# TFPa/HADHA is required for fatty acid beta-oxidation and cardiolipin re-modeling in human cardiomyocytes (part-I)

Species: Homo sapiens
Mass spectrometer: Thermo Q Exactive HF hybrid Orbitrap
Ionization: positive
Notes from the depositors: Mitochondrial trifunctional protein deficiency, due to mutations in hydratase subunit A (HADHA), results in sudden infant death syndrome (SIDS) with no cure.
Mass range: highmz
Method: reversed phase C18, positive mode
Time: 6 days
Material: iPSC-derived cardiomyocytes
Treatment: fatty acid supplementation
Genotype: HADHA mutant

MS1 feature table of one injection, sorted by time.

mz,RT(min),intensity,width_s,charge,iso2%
1219.805,5.03,8.1e4,2,-,-
1615.566,5.03,7.1e4,2,-,-
1453.106,5.03,6.6e4,4,-,-
1486.084,5.04,2.3e5,3,1,-
1457.043,5.04,2.0e5,4,-,-
1573.593,5.04,1.7e5,5,-,-
1303.788,5.04,1.5e5,3,1,-
1963.856,5.04,1.4e5,4,-,-
1297.835,5.04,1.2e5,3,1,-
1610.567,5.04,1.0e5,2,-,-
1281.802,5.04,9.9e4,3,1,-
1778.147,5.04,9.3e4,3,1,76
1727.125,5.04,8.2e4,1,1,-
1619.075,5.04,8.1e4,7,-,-
1271.817,5.04,5.5e4,3,1,-
1647.568,5.04,5.5e4,3,-,-
1722.055,5.04,5.1e4,2,-,-
1699.069,5.05,1.9e5,3,1,-
1450.120,5.05,1.0e5,3,1,-
1998.837,5.05,6.0e4,3,-,-
1577.037,5.05,3.6e5,2,1,-
1954.344,5.05,1.4e5,5,1,-
1988.349,5.05,1.2e5,2,-,-
1562.570,5.05,1.1e5,2,-,-
1941.334,5.05,1.1e5,3,1,-
1942.850,5.05,1.1e5,4,1,-
1971.850,5.05,1.1e5,4,-,-
1585.573,5.05,1.0e5,2,-,-
1984.834,5.05,9.4e4,2,-,-
1598.008,5.05,9.3e4,2,1,-
1588.575,5.05,8.4e4,6,-,-
1981.825,5.05,7.8e4,2,-,-
1993.831,5.05,6.4e4,3,-,-
1329.798,5.05,6.3e4,2,1,-
1438.026,5.05,5.9e4,2,1,-
1478.022,5.05,5.1e4,2,1,-
1563.586,5.06,2.5e5,4,1,52
1456.038,5.06,2.3e5,4,-,-
1938.339,5.06,2.2e5,4,1,-
1554.571,5.06,1.7e5,4,1,-
